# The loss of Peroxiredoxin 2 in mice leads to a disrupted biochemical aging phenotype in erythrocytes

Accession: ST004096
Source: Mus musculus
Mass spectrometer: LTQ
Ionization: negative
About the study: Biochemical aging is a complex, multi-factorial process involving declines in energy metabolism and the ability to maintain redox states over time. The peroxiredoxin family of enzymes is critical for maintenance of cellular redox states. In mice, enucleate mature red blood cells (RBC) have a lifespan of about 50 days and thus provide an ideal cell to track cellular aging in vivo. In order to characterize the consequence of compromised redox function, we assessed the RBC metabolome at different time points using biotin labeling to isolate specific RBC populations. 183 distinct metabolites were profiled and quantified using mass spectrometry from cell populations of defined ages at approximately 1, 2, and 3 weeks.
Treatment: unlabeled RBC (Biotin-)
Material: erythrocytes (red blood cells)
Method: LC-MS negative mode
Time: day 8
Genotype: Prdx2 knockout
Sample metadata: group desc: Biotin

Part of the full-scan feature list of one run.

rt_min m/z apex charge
5.47 386.3 6.3e3 -
5.47 549.5 5.1e3 -
5.47 154.2 4.1e3 -
5.47 264.5 3.7e3 -
5.47 789.4 1.3e4 -
5.47 230.2 1.0e4 -
5.47 443.4 8.3e3 -
5.47 550.5 8.0e3 -
5.47 125.1 5.9e3 -
5.47 136.2 5.7e3 -
5.47 465.5 5.5e3 -
5.47 670.1 4.5e3 -
5.47 421.8 3.8e3 -
5.47 733.6 3.2e3 -
5.47 623.0 3.1e3 -
5.47 770.3 2.5e3 -
5.48 765.5 1.3e4 -
5.48 420.3 1.3e4 -
5.48 506.6 1.2e4 -
5.48 355.4 1.2e4 -
5.48 310.4 9.9e3 -
5.48 435.4 5.6e3 -
5.48 432.7 5.1e3 -
5.48 575.4 4.6e3 -
5.48 375.4 4.6e3 -
5.48 778.2 4.4e3 -
5.48 593.7 4.4e3 -
5.48 240.3 4.2e3 -
5.48 599.6 3.9e3 -
5.48 889.3 3.2e3 -
5.48 675.1 3.0e3 -
5.48 601.0 1.3e4 1
5.48 660.4 1.2e4 -
5.48 666.3 9.3e3 -
5.48 378.4 9.2e3 -
5.48 373.5 8.8e3 -
5.48 375.1 8.3e3 -
5.48 485.2 8.1e3 1
5.48 689.4 6.7e3 -
5.48 885.1 6.4e3 -
5.48 529.3 6.4e3 -
5.48 377.5 6.2e3 -
5.48 869.7 6.0e3 -
5.48 796.0 5.8e3 -
5.48 658.8 5.7e3 -
5.48 735.4 5.5e3 -
5.48 462.0 5.2e3 -
5.48 587.2 4.8e3 -
5.48 693.0 3.5e3 -
5.49 818.2 1.3e4 -
5.49 367.3 1.3e4 -
5.49 792.6 1.1e4 -
5.49 778.8 8.0e3 1
5.49 767.6 7.4e3 -
5.49 507.7 7.1e3 -
5.49 138.2 7.1e3 -
5.49 408.9 6.2e3 -
5.49 604.6 6.1e3 -
5.49 577.5 6.0e3 -
5.49 139.1 5.2e3 -
5.49 224.2 4.8e3 -
5.49 730.4 3.6e3 -
5.50 789.7 1.2e4 -
5.50 412.3 1.0e4 -
5.50 176.2 8.1e3 -
5.50 570.7 6.6e3 -
5.50 737.4 6.4e3 -
5.50 686.6 5.8e3 -
5.50 100.3 5.7e3 -
5.50 847.3 5.7e3 -
5.50 691.6 5.4e3 -
5.50 581.2 4.7e3 -
5.50 618.3 4.6e3 -
5.50 894.4 3.2e3 -
5.50 592.4 3.1e3 -
5.51 438.5 1.0e4 -
5.51 665.6 1.0e4 -
5.51 251.5 8.3e3 -
5.51 231.3 7.9e3 -
5.51 389.1 7.1e3 -
5.51 443.7 6.5e3 -
5.51 390.4 4.4e3 -
5.51 505.0 4.3e3 -
5.51 532.5 3.6e3 -
5.51 201.2 7.5e3 -
5.51 374.3 5.8e3 -
5.51 652.7 5.7e3 -
5.51 692.3 4.8e3 -
5.51 639.5 4.3e3 -
5.51 709.2 4.2e3 -
5.51 521.7 3.7e3 -
5.51 887.4 3.5e3 -
5.51 218.1 3.0e3 -
5.51 921.9 2.1e3 -
5.52 459.4 1.3e4 -
5.52 369.2 7.1e3 -
5.52 694.7 6.4e3 -
5.52 401.4 6.3e3 -
5.52 661.6 6.1e3 -
5.52 377.1 5.8e3 -
5.52 434.5 5.6e3 -
5.52 567.4 5.2e3 -
5.52 492.2 4.7e3 -
5.52 468.5 4.2e3 -
5.52 707.5 4.0e3 -
5.52 416.1 3.9e3 -
5.52 437.6 3.0e3 -
5.52 562.4 1.3e4 -
5.52 611.3 1.1e4 -
5.52 399.0 9.7e3 -
5.52 356.4 8.4e3 -
5.52 424.5 8.4e3 -
5.52 612.5 8.1e3 -
5.52 136.6 7.6e3 -
5.52 645.7 7.3e3 -
5.52 411.4 5.6e3 -
5.52 627.1 5.1e3 -
5.52 466.3 4.8e3 -
5.52 862.8 4.7e3 -
5.52 682.0 3.5e3 -
5.52 548.3 3.3e3 -
5.53 551.3 1.0e4 -
5.53 361.3 1.0e4 -
5.53 419.5 8.9e3 -
5.53 883.2 6.4e3 -
5.53 696.6 5.0e3 -
5.53 273.3 5.0e3 -
5.53 335.4 3.9e3 -
5.54 860.5 1.1e4 -
5.54 762.6 1.0e4 -
5.54 338.4 9.7e3 -
5.54 398.4 9.1e3 -
5.54 228.3 8.5e3 -
5.54 169.2 8.1e3 -
5.54 636.9 6.2e3 -
5.54 178.3 6.0e3 -
5.54 615.3 5.9e3 -
5.54 414.2 5.7e3 -
5.54 633.4 5.1e3 -
5.54 503.4 4.9e3 -
5.54 582.1 4.9e3 -
5.54 432.2 4.8e3 -
5.54 597.5 4.2e3 -
5.54 682.8 4.0e3 -
5.54 719.6 1.1e4 1
5.54 162.2 7.8e3 -
5.54 469.5 6.2e3 -
5.54 235.2 4.9e3 -
5.54 654.1 4.9e3 -
5.54 737.9 3.9e3 -
5.54 236.2 3.6e3 -
5.54 723.8 3.5e3 -
5.54 618.6 3.2e3 -
5.54 776.6 2.6e3 -
5.55 518.5 1.3e4 -
5.55 341.4 1.3e4 -
5.55 420.5 1.1e4 -
5.55 150.2 9.8e3 -
5.55 830.5 9.6e3 -
5.55 460.5 7.9e3 -
5.55 421.5 7.6e3 -
5.55 803.9 6.7e3 -
5.55 384.5 6.2e3 -
5.55 358.7 5.8e3 -
5.55 594.7 5.5e3 -
5.55 522.2 5.5e3 -
5.55 376.4 4.6e3 -
5.55 705.7 4.2e3 -
5.55 600.9 3.7e3 -
5.55 260.4 2.5e3 -
5.55 684.9 1.9e3 -
5.55 866.4 1.8e3 -
5.55 372.5 1.3e4 -
5.55 208.2 1.1e4 -
5.55 884.0 9.0e3 -
5.55 144.3 7.5e3 -
5.55 721.7 7.4e3 -
5.55 881.8 7.0e3 -
5.55 695.4 5.7e3 -
5.55 637.7 5.2e3 -
5.55 563.6 3.3e3 -
5.55 710.4 3.0e3 -
5.55 192.2 3.0e3 -
5.56 168.2 9.4e3 -
5.56 464.7 7.2e3 -
5.56 482.4 5.6e3 -
5.56 628.3 5.5e3 -
5.56 751.6 4.7e3 -
5.56 622.6 4.3e3 -
5.56 265.3 3.7e3 -
5.56 514.3 3.5e3 -
5.57 209.2 7.8e3 -
5.57 887.0 7.5e3 -
5.57 692.9 3.8e3 -
5.57 817.7 3.5e3 -
5.57 568.6 3.4e3 -
5.57 812.5 3.1e3 -
5.57 506.5 1.2e4 1
5.57 155.1 9.5e3 -
5.57 504.8 7.8e3 -
